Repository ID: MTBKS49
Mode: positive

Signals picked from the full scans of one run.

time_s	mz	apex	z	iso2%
884	799.472	2.1e2	1	-
885	292.231	2.1e2	-	-
890	583.439	2.3e2	-	-
890	282.279	8.2e2	1	-
890	338.278	3.2e2	-	-
891	785.490	2.6e2	1	-
893	471.251	5.7e2	1	7
895	263.240	2.2e2	-	-
896	609.276	7.0e2	1	12
898	677.206	3.0e2	1	45
900	620.266	3.0e3	-	-
900	671.279	1.0e3	1	14
900	654.276	8.3e2	-	-
900	670.270	7.0e2	-	-
900	643.264	6.4e2	1	-
900	1263.533	6.0e2	1	38
900	619.262	2.9e2	-	-
900	659.243	2.8e2	1	-
900	694.297	2.7e2	1	-
900	704.274	2.2e2	1	-
900	708.278	2.2e2	1	-
901	622.257	1.3e4	-	-
901	622.002	8.2e3	-	-
901	623.284	7.6e3	-	-
901	622.866	7.2e3	1	-
901	621.864	6.4e3	-	-
901	623.042	3.3e3	-	-
901	624.277	2.1e3	1	-
901	687.276	9.3e2	1	-
901	655.284	8.7e2	1	-
901	636.268	4.4e2	-	-
901	688.279	4.1e2	-	-
901	689.289	3.8e2	-	-
901	635.261	3.7e2	-	-
901	1241.537	1.3e4	1	-
901	1257.544	5.6e2	1	40
902	624.072	3.9e3	2	-
902	623.566	2.8e3	-	-
902	653.269	1.7e3	-	-
902	669.265	1.3e3	-	-
902	637.274	1.2e3	1	-
902	624.784	5.8e2	1	20
902	703.271	5.0e2	-	-
902	652.265	2.5e2	-	-
902	651.260	2.1e2	-	-
902	685.262	3.1e2	1	-
903	111.019	4.0e2	-	-
903	639.290	3.4e2	1	-
903	719.267	2.0e2	1	-
903	1240.540	3.4e2	-	-
907	975.577	4.7e2	1	20
907	583.439	1.6e3	1	11
907	611.473	5.1e2	1	-
907	794.533	2.5e2	1	-
908	780.534	2.7e2	1	-
908	727.489	2.4e2	1	-
908	785.490	1.7e3	1	14
908	745.497	6.1e2	1	22
908	801.472	5.2e2	1	25
910	687.295	2.3e2	1	-
911	829.518	3.4e2	1	-
913	669.296	1.0e3	1	22
913	589.247	2.5e3	1	16
914	973.559	2.5e2	-	-
914	659.274	2.1e2	-	-
914	609.457	2.0e2	1	-
915	599.433	2.6e2	1	-
915	778.520	2.1e2	1	-
915	783.474	8.3e2	1	-
915	626.273	2.1e2	-	-
916	581.424	5.3e2	1	-
916	799.450	2.4e2	-	-
916	594.283	5.7e3	1	6
916	625.273	3.9e2	1	-
916	657.269	3.5e2	1	-
916	627.286	2.4e2	-	-
917	593.263	9.3e3	-	-
917	592.270	1.7e3	-	-
919	642.287	2.3e2	-	-
920	643.287	2.1e2	-	-
921	583.439	7.8e2	1	-
922	785.489	9.2e2	1	25
923	745.492	2.2e2	-	-
925	827.500	2.1e2	1	-
927	783.475	4.4e2	1	-
927	271.274	3.4e2	1	-
932	768.563	2.2e2	1	-
933	773.524	3.4e2	1	22
934	633.418	2.2e2	1	20
934	617.426	4.8e2	1	15
935	600.422	2.6e2	1	-
935	599.417	2.3e2	-	-
935	653.270	2.2e2	1	-
937	799.540	5.1e2	1	20
937	794.583	3.2e2	1	33
937	615.500	3.2e2	-	-
940	669.296	1.3e3	1	15
941	668.290	3.5e2	-	-
945	597.492	3.4e2	-	-
946	293.245	8.8e2	1	5
946	787.501	4.3e2	1	24
946	585.452	3.8e2	1	-
946	731.468	2.9e2	1	-
946	780.531	2.2e2	-	-
946	785.490	3.3e2	1	-
947	747.474	2.7e2	1	-
947	726.508	2.1e2	1	-
949	824.560	3.0e2	1	27
950	829.512	3.8e2	1	-
953	639.287	3.7e2	1	-
955	829.497	3.5e2	1	-
956	611.471	1.4e3	1	13
956	813.521	1.3e3	1	19
956	284.292	9.2e2	1	3
956	773.527	5.1e2	1	15
956	808.566	2.2e2	1	33
956	787.475	2.1e2	-	-
956	637.273	3.5e2	-	-
957	617.424	3.7e2	1	16
957	600.423	2.6e2	1	25
958	181.122	2.4e2	-	-
958	680.261	2.0e2	1	23
959	623.289	3.3e3	1	12
959	937.597	3.1e2	1	21
959	622.283	7.4e2	-	-
960	310.309	5.9e2	-	-
961	932.642	2.0e2	1	22
962	811.505	4.9e2	1	-
962	609.454	2.9e2	1	-
972	101.070	5.1e2	1	-
973	147.933	3.2e2	-	-
974	149.932	3.2e2	-	-
976	629.284	3.8e2	1	14
977	645.262	2.7e2	-	-
977	609.288	1.1e4	-	-
977	657.296	5.9e2	-	-
978	607.867	1.0e4	-	-
978	608.850	1.0e4	-	-
978	609.557	8.1e3	2	-
978	609.872	5.1e3	-	-
978	610.268	4.3e3	2	-
978	608.189	3.4e3	-	-
978	612.268	2.7e3	-	-
978	623.295	1.4e3	1	-
978	610.355	1.3e3	-	-
978	612.060	8.8e2	-	-
978	612.759	6.0e2	1	-
978	689.289	4.9e2	-	-
978	672.286	3.1e2	-	-
978	664.321	2.1e2	-	-
978	1213.585	7.8e3	1	31
978	606.284	5.5e3	-	-
978	673.294	9.5e2	1	-
978	641.302	6.8e2	1	15
978	1257.577	3.0e2	1	43
978	683.289	2.2e2	1	-
978	680.313	2.0e2	1	-
979	655.283	2.0e3	1	-
979	646.304	3.2e2	1	-
979	694.297	3.2e2	-	-
979	701.289	2.6e2	1	-
979	712.303	2.6e2	-	-
979	696.304	2.2e2	1	-
979	638.284	6.0e2	-	-
979	648.329	2.7e2	1	-
979	665.322	2.1e2	-	-
980	639.287	3.2e3	1	-
980	651.286	3.0e3	1	13
980	622.287	8.4e2	-	-
980	671.280	4.8e2	-	-
980	667.289	3.9e2	1	31
980	637.277	3.7e2	-	-
980	695.292	2.2e2	-	-
980	658.302	2.2e2	-	-
980	678.298	2.0e2	-	-
980	621.281	7.1e2	-	-
980	690.294	2.1e2	1	-
981	608.011	8.7e3	-	-
982	605.280	7.6e2	-	-
983	585.455	1.2e3	1	11
983	926.593	6.9e2	1	19
983	931.547	5.1e2	-	-
983	832.646	3.2e2	1	15
984	788.618	3.9e2	1	13
985	744.591	4.0e2	-	-
988	700.563	3.8e2	1	17
988	147.933	3.2e2	-	-
988	149.932	3.2e2	-	-
990	656.536	3.4e2	1	-
991	579.265	2.8e2	1	13
991	579.268	2.5e2	1	15
992	612.509	3.3e2	1	22
993	568.483	2.7e2	1	-
995	345.247	2.8e2	1	-
995	524.457	2.0e2	-	-
1000	391.281	1.8e3	1	-
1000	149.024	3.4e2	1	-
1002	371.316	6.1e2	1	-
1016	738.489	2.4e2	1	-
1016	764.538	2.3e3	1	16
